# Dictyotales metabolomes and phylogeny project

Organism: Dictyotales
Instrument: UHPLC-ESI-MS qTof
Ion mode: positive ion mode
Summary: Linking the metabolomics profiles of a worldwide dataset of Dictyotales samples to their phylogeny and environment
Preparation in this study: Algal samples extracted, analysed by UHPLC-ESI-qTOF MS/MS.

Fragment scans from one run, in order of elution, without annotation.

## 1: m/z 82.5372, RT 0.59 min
m/z           Intensität
45.022        31
55.935        81
56.048        17
56.965        72
58.999        100
71.029        20
77.008        100
78.036        17
79.006        24
80.944        22

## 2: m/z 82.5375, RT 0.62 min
m/z           Intensität
45.022        17
56.012        9
56.964        96
58.998        62
60.994        21
71.953        24
77.000        15
77.009        100
78.011        24
79.006        28
80.034        35
80.090        14
80.098        15

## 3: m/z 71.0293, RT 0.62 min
m/z           Intensität
48.080        84
55.934        63
58.998        100
68.521        47
68.527        65
71.029        73

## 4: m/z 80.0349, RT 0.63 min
m/z           Intensität
55.217        17
56.965        100
58.997        52
70.599        25
76.516        23
77.008        44
77.532        23

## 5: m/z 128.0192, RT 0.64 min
m/z           Intensität
55.934        6
56.965        4
71.951        4
84.082        2
84.959        6
86.992        5
97.008        6
100.025       8
102.969       2
105.004       15
106.005       2
118.034       37
119.035       3
120.023       2
120.982       8
123.014       100
124.017       25
124.132       2
125.010       3
125.983       3
128.021       4

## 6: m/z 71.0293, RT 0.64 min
m/z           Intensität
45.185        38
58.997        86
62.351        100
62.428        43
71.031        67

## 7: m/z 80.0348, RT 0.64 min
m/z           Intensität
46.744        53
56.965        60
77.007        100

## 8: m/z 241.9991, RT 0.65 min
m/z           Intensität
90.951        3
90.978        7
106.950       100
107.954       11
108.948       3
120.990       8
123.015       4
153.008       7
162.995       14
163.995       7
164.994       8
170.992       7
174.938       7
176.036       3
190.995       5
192.001       6
218.931       4
218.982       29
219.986       11
220.004       4
220.983       7
221.991       4

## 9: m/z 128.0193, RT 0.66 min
m/z           Intensität
56.049        6
56.965        16
74.966        6
84.074        12
85.082        8
86.993        5
88.995        23
96.020        14
97.011        5
100.027       17
102.026       20
104.945       27
105.004       34
105.934       8
106.005       9
118.034       29
120.956       8
122.032       17
123.013       100
124.015       25
124.029       23
125.016       13

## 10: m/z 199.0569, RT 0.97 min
m/z           Intensität
55.935        46
70.066        20
90.950        26
108.959       76
125.003       24
125.961       32
126.968       20
128.951       52
133.100       23
133.109       22
135.126       26
138.104       16
144.963       20
146.961       100
153.074       16
153.954       62
153.968       20
154.960       30
158.965       34
169.990       20
175.982       17
176.975       25

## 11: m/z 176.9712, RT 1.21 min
m/z           Intensität
81.037        18
90.949        25
91.055        100
92.900        15
97.008        53
98.900        21
105.074       11
108.047       15
110.911       16
110.995       15
116.053       12
119.954       13
125.003       41
130.063       18
131.953       22
134.992       18
138.959       14
140.883       15
148.018       16
148.963       12
150.017       14
174.992       19

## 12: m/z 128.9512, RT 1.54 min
m/z           Intensität
55.935        39
70.068        6
82.067        19
83.058        15
84.064        12
88.075        23
89.966        15
90.935        7
90.948        11
97.008        100
106.966       6
106.976       9
108.961       13
110.060       7
115.019       6
118.959       7
118.967       7
123.945       10
125.000       7
125.963       9
126.968       8
128.954       18

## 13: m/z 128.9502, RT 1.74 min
m/z           Intensität
45.034        23
53.940        13
55.934        64
69.935        10
78.998        8
80.059        10
80.944        11
83.068        15
84.079        11
88.982        6
90.947        10
97.007        100
105.938       8
107.974       14
108.959       21
113.102       7
115.053       6
116.966       15
118.942       7
123.014       12
125.002       7
125.963       20

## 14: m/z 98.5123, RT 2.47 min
m/z           Intensität
72.937        34
96.011        100
97.004        44

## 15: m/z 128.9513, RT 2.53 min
m/z           Intensität
45.033        21
55.053        8
55.935        57
67.040        11
72.939        17
82.065        21
83.069        10
84.082        17
88.077        37
89.964        8
90.903        7
97.007        100
99.001        8
105.938       10
107.949       17
113.102       9
116.970       24
118.035       39
123.015       10
123.947       17
125.965       30
127.040       12

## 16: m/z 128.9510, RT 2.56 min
m/z           Intensität
53.041        32
53.939        11
55.935        29
56.966        19
60.986        29
68.951        13
78.997        22
82.062        15
84.016        21
85.038        11
88.074        31
92.952        18
97.007        100
100.071       12
107.955       27
107.974       20
108.959       27
110.059       25
116.913       14
120.025       19
124.028       13
125.959       18

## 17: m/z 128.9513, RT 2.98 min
m/z           Intensität
53.940        8
55.021        25
55.934        57
56.965        16
64.974        6
67.025        14
80.048        6
84.046        11
84.080        11
88.074        30
90.948        6
91.963        9
97.007        100
99.002        5
106.988       6
108.959       16
116.965       8
120.025       15
123.945       10
124.988       7
125.959       16
127.037       9

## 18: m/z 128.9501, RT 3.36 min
m/z           Intensität
46.952        17
55.934        51
78.997        26
80.051        10
81.980        10
82.064        11
84.080        19
88.075        12
88.953        12
89.942        19
96.983        15
97.007        100
107.952       12
108.043       17
108.961       36
113.106       22
116.978       24
118.036       11
125.947       18
125.954       19
125.962       19
127.037       29

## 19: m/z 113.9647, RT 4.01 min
m/z           Intensität
55.934        12
66.938        8
70.064        9
72.937        36
77.033        14
85.085        7
90.948        20
91.040        11
91.057        6
97.008        7
98.007        7
105.004       16
105.034       11
106.961       6
107.012       7
108.959       100
110.958       12

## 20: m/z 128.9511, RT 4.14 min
m/z           Intensität
53.036        16
55.934        47
56.965        11
57.933        7
71.929        16
72.043        7
78.996        19
80.048        7
82.065        5
84.080        6
87.089        5
97.008        100
106.981       8
108.958       10
109.027       14
115.962       9
116.059       6
116.964       10
122.953       8
123.014       13
123.945       9
127.041       13

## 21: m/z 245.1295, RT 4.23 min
m/z           Intensität
98.059        17
108.957       11
114.074       18
120.083       100
121.085       11
146.969       11
151.973       12
153.007       18
154.074       68
157.011       15
159.966       14
172.116       12
190.141       11
197.942       11
204.935       12
212.879       15
217.137       39
220.946       13
221.035       12
223.909       21
243.265       20
245.130       43

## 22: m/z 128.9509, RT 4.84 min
m/z           Intensität
55.933        29
56.935        7
78.995        12
80.047        4
85.048        5
86.940        4
87.954        6
88.063        11
88.076        18
88.953        10
89.938        4
90.946        9
90.953        8
91.059        8
97.008        100
97.134        5
113.065       7
123.015       4
123.942       8
123.951       9
125.961       16
126.969       14

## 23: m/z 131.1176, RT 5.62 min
m/z           Intensität
55.934        10
57.026        10
58.065        15
70.063        9
78.997        27
84.958        9
88.074        35
88.080        27
90.902        20
97.008        100
99.002        24
99.014        10
104.007       9
104.908       9
108.915       20
108.963       36
115.999       12
120.024       10
120.037       18
122.017       10
125.960       9
131.117       63

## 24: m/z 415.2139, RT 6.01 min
m/z           Intensität
95.080        5
136.041       3
169.058       3
216.003       3
219.074       3
219.099       100
220.101       11
220.111       15
221.109       3
223.238       3
237.088       3
237.111       27
238.116       4
260.135       8
261.254       3
275.946       3
293.005       6
348.081       5
355.821       5
357.099       3
360.001       4
395.092       4

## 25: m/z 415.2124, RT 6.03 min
m/z           Intensität
159.121       3
197.120       6
213.055       7
219.098       100
219.121       8
220.104       17
220.117       7
231.000       3
233.064       4
235.089       6
237.111       35
237.126       7
260.130       7
281.074       6
285.001       3
293.871       4
327.998       4
356.835       4
379.075       4
382.011       4
404.798       4
413.260       4

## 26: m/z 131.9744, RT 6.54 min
m/z           Intensität
54.031        15
54.046        6
56.050        8
69.072        15
84.043        8
84.079        9
86.096        17
88.075        23
90.903        13
91.023        7
97.008        100
99.006        29
100.075       8
102.977       11
105.044       12
105.071       16
106.980       9
109.024       19
113.970       9
116.986       6
126.928       17
130.100       9

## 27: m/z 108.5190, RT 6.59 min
m/z           Intensität
55.934        19
72.937        6
77.998        4
79.054        3
81.937        17
86.006        15
86.948        11
87.004        100
88.952        4
89.942        3
90.949        20
91.054        7
94.013        6
96.010        41
96.042        13
97.009        24
99.948        12
105.013       10
106.963       6

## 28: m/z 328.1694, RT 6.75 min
m/z           Intensität
82.052        5
83.060        6
100.022       5
113.016       34
114.026       37
115.034       13
125.016       6
127.040       5
135.094       5
140.027       11
141.035       48
142.043       39
143.025       5
143.044       4
187.041       4
255.150       7
264.152       6
282.162       52
283.169       7
283.183       4
284.180       6
328.169       100

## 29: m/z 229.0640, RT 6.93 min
m/z           Intensität
84.944        21
90.947        29
95.990        21
98.006        51
108.957       66
112.025       39
125.016       26
146.958       29
146.968       30
153.012       26
153.955       26
154.019       88
154.965       24
156.015       21
167.049       60
181.006       27
181.953       74
199.017       94
200.024       37
211.054       25
214.041       100
229.062       69

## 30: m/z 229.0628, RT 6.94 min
m/z           Intensität
83.087        15
90.946        23
95.084        16
112.022       48
125.071       31
136.952       29
146.962       20
149.017       16
154.019       100
155.026       26
155.036       16
167.045       65
181.011       23
181.028       25
181.095       24
181.949       42
182.104       18
199.015       62
200.022       19
200.208       15
211.058       16
214.041       82

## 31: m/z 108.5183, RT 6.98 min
m/z           Intensität
55.929        8
55.934        13
56.957        6
70.941        10
72.937        15
73.939        12
87.004        100
88.920        6
90.947        81
91.052        8
92.049        6
96.003        9
96.010        30
97.011        8
98.036        11
99.948        23
101.949       6
104.017       8
105.016       13
106.018       33
106.964       12

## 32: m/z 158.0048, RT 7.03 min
m/z           Intensität
55.934        29
78.044        14
90.948        27
91.053        18
97.008        100
103.052       12
106.995       13
107.951       19
108.959       65
114.970       15
123.946       25
125.002       54
125.961       23
126.967       17
131.121       33
138.003       13
138.048       18
146.963       37
147.971       16
149.985       16
153.955       17
153.962       14

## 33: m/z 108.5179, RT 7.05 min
m/z           Intensität
55.923        7
55.934        21
57.933        5
68.994        10
72.938        28
74.974        8
77.998        6
87.004        100
90.949        14
94.014        8
95.012        8
96.010        22
96.916        18
97.011        27
98.007        8
99.948        47
103.017       6
105.977       6
106.964       7

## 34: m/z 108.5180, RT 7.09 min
m/z           Intensität
55.935        5
56.965        9
57.935        7
68.993        4
69.994        6
75.945        3
87.004        100
88.007        7
90.948        6
94.012        6
95.011        5
96.009        29
97.009        26
98.953        4
99.948        9
101.949       4
106.962       6

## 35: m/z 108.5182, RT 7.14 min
m/z           Intensität
55.935        20
66.027        11
72.939        14
79.018        11
84.004        21
87.005        100
88.006        18
88.070        10
90.947        64
96.010        66
97.011        61
97.026        15
99.948        41
100.943       13
106.014       11
106.963       32

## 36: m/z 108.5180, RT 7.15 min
m/z           Intensität
53.938        10
55.056        9
55.934        36
72.940        29
74.936        9
81.938        10
86.929        10
87.004        100
87.087        8
88.951        12
90.947        26
91.054        10
93.958        11
95.018        9
96.009        37
97.010        23
97.893        8
99.948        29
106.014       34
106.967       14

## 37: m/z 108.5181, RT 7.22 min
m/z           Intensität
53.938        6
57.935        10
70.069        4
72.937        17
74.941        4
81.937        14
86.007        8
87.004        100
88.003        19
90.904        8
90.947        32
92.948        5
96.010        31
97.007        13
97.026        6
97.932        5
99.948        16
101.945       8
105.016       12
106.020       23

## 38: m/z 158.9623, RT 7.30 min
m/z           Intensität
55.934        25
56.965        23
72.937        25
90.947        30
91.055        26
97.007        100
108.958       78
113.970       30
117.068       15
120.980       21
123.951       22
125.002       76
125.961       18
126.970       66
127.005       16
130.067       15
131.117       40
131.974       20
135.947       15
141.953       16
146.961       28
153.960       23

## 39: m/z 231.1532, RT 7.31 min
m/z           Intensität
71.050        14
73.009        9
81.069        25
87.999        9
101.018       31
106.982       7
108.965       11
123.114       8
129.070       7
149.948       7
155.111       9
167.965       11
172.123       11
185.959       8
198.152       9
199.125       100
200.130       12
200.141       13
201.122       14
203.943       9
217.953       14
231.150       21

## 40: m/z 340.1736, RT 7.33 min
m/z           Intensität
101.020       16
126.024       75
127.032       67
131.082       16
152.028       42
154.042       25
156.059       19
162.900       19
177.090       15
180.025       20
182.016       15
182.022       20
198.034       25
199.042       41
200.046       15
212.954       25
267.155       76
267.190       30
268.173       28
296.195       20
328.960       23
340.178       100

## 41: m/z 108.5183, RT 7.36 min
m/z           Intensität
55.934        24
57.935        14
72.937        8
81.936        6
87.005        100
88.100        4
90.949        31
93.058        5
96.010        25
97.007        9
97.028        4
97.106        17
97.931        4
97.981        5
99.950        33
106.017       8
106.963       7

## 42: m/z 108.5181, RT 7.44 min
m/z           Intensität
55.935        9
56.963        11
57.937        17
67.053        6
72.937        13
78.983        6
86.007        14
87.004        100
90.947        36
92.058        8
93.955        5
95.014        7
96.009        60
97.010        28
97.993        5
99.948        24
106.013       8
106.962       8

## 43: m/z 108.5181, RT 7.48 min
m/z           Intensität
55.934        13
56.964        15
57.935        22
67.935        12
72.936        50
72.941        26
74.998        30
82.999        30
86.010        59
86.944        9
87.004        100
88.003        16
90.948        18
96.010        72
97.012        42
97.954        31
99.948        58
100.910       17
101.949       14
105.009       11
106.015       23
106.961       16

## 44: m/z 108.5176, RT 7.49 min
m/z           Intensität
55.938        12
56.965        7
57.934        17
60.045        9
72.936        5
73.944        4
73.958        7
79.055        6
86.006        6
87.004        100
88.005        6
90.946        37
96.009        46
97.009        13
97.030        4
97.990        6
99.012        4
99.948        20
102.958       13
104.015       5
105.073       6
106.018       13

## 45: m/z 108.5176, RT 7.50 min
m/z           Intensität
55.933        21
56.925        17
65.039        15
72.937        29
81.072        15
82.065        12
86.003        14
86.010        29
87.004        100
87.944        17
90.948        63
94.011        15
95.011        13
96.010        34
96.960        15
97.010        42
99.950        25
106.015       34

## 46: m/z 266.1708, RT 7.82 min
m/z           Intensität
85.029        22
91.057        10
96.050        11
121.105       17
138.993       21
161.104       12
165.007       11
167.189       15
173.094       14
174.994       12
176.971       10
191.020       11
191.065       12
196.026       19
205.124       11
219.895       12
220.995       17
221.907       12
222.941       18
224.965       16
238.912       13
266.171       100

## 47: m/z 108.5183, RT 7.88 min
m/z           Intensität
55.934        11
56.965        11
57.934        8
65.039        11
72.938        25
78.046        6
86.008        10
87.004        100
90.947        21
93.956        8
96.009        33
97.010        18
99.946        6
106.019       12
106.962       6

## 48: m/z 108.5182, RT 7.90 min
m/z           Intensität
57.935        35
72.937        26
80.061        19
81.938        13
87.004        100
90.948        27
92.051        16
96.009        93
97.010        25
97.029        8
99.947        20
102.956       12
105.003       22
106.014       12
106.036       10
106.962       24

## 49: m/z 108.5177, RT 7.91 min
m/z           Intensität
55.934        41
56.957        6
72.938        15
74.938        7
79.054        25
86.005        17
87.004        100
88.002        8
90.948        29
91.056        13
93.058        15
94.013        8
94.105        8
95.010        12
96.010        38
97.008        24
98.939        9
99.948        20
102.953       16

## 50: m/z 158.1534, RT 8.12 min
m/z           Intensität
46.029        68
56.965        17
57.069        54
83.933        25
86.098        21
91.053        25
97.008        89
102.093       91
105.075       23
108.959       48
110.959       20
117.967       16
124.979       24
125.003       64
126.969       22
130.066       18
146.962       18
149.986       32
153.004       21
153.956       19
153.963       24
158.156       100

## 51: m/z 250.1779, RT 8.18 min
m/z           Intensität
57.068        11
74.932        11
116.007       10
117.049       13
117.069       10
119.037       13
130.087       13
131.006       23
132.955       10
134.019       22
151.076       14
152.023       10
165.006       12
171.012       10
175.048       13
179.006       11
188.975       12
193.051       10
205.097       14
228.946       10
245.963       11
250.176       100

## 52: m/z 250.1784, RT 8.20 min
m/z           Intensität
64.957        20
91.057        12
105.072       12
121.101       12
129.067       9
131.081       7
136.049       11
166.950       7
169.992       8
170.988       26
172.086       12
185.019       19
188.994       9
192.999       7
207.022       19
208.015       8
222.940       14
224.215       14
228.089       7
238.052       13
248.245       26
250.178       100

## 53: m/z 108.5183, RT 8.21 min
m/z           Intensität
53.039        5
55.935        13
57.935        10
72.937        25
83.044        6
85.009        16
86.006        14
87.004        100
87.975        10
90.905        8
90.947        36
93.008        11
93.962        23
96.009        45
96.963        8
97.010        50
99.012        11
99.949        11
100.944       6
106.020       15
106.031       10
106.962       9

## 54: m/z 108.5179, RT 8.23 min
m/z           Intensität
55.053        8
55.935        6
56.964        8
57.935        21
67.053        4
72.937        11
77.999        6
79.943        8
87.004        100
90.948        19
95.982        3
96.009        41
96.948        5
97.010        28
97.021        4
99.948        14
106.016       10
106.962       5

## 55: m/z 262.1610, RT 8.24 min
m/z           Intensität
77.043        5
79.014        5
79.021        8
81.000        11
91.054        34
97.033        5
107.085       5
117.069       36
118.074       7
120.084       5
129.073       6
153.075       6
169.070       5
180.023       5
203.124       100
204.056       5
204.127       17
205.124       6
205.192       6
219.141       5
227.163       6
243.016       8

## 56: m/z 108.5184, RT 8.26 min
m/z           Intensität
53.038        10
54.938        5
55.053        12
55.934        11
57.935        11
72.937        14
77.997        9
81.937        5
85.995        11
87.004        100
90.950        19
94.078        5
95.047        6
96.009        22
97.009        24
97.031        25
99.948        16
101.949       12
106.015       23
106.962       5

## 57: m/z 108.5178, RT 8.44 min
m/z           Intensität
57.934        10
65.037        5
82.936        9
86.007        8
87.005        100
87.907        7
88.003        11
90.949        39
91.058        15
93.056        8
93.955        8
94.028        8
96.009        72
97.009        35
99.949        12
106.016       26
106.040       5
106.963       5

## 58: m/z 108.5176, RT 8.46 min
m/z           Intensität
55.935        8
57.934        7
72.936        4
81.936        5
87.004        100
90.947        36
93.954        5
96.008        30
97.009        36
97.054        8
97.992        4
99.947        18
101.980       6
102.957       4
106.016       16
106.020       16
106.964       5

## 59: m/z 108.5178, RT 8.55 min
m/z           Intensität
55.044        5
55.935        12
57.935        11
72.936        10
81.936        4
86.007        8
87.004        100
88.005        7
90.948        20
92.948        5
93.952        5
96.009        13
97.010        36
99.950        10
105.016       5
105.068       7
106.016       26
106.969       4

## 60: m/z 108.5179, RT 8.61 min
m/z           Intensität
51.939        10
54.937        12
55.934        20
67.054        11
70.039        10
74.998        7
81.937        8
87.005        100
90.905        7
90.948        28
93.057        9
95.012        9
96.009        50
97.009        34
97.951        8
99.951        14
101.950       9
102.957       12
105.013       7
106.014       20
106.980       11

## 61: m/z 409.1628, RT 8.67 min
m/z           Intensität
91.059        3
97.014        3
133.099       3
137.021       3
156.081       3
168.031       4
171.133       5
173.061       3
185.132       3
233.025       4
251.859       2
259.111       3
303.048       2
336.070       6
347.151       3
350.176       2
356.168       3
371.197       5
373.241       4
383.089       2
391.178       3
409.166       100

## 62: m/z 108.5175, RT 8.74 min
m/z           Intensität
55.935        6
57.935        4
68.951        5
72.937        4
81.070        3
87.004        100
88.005        6
89.970        5
90.946        15
91.951        4
93.954        5
96.009        34
97.010        23
99.947        9
106.015       14
106.033       4

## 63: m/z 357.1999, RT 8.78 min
m/z           Intensität
54.964        100
81.070        67
83.086        42
95.085        99
105.068       42
109.065       52
109.100       65
111.084       53
115.044       63
123.115       58
137.094       42
147.121       60
163.010       43
179.178       57
210.141       48
231.142       62
245.157       73
245.225       71
312.902       51
339.179       51
341.211       51
355.185       43
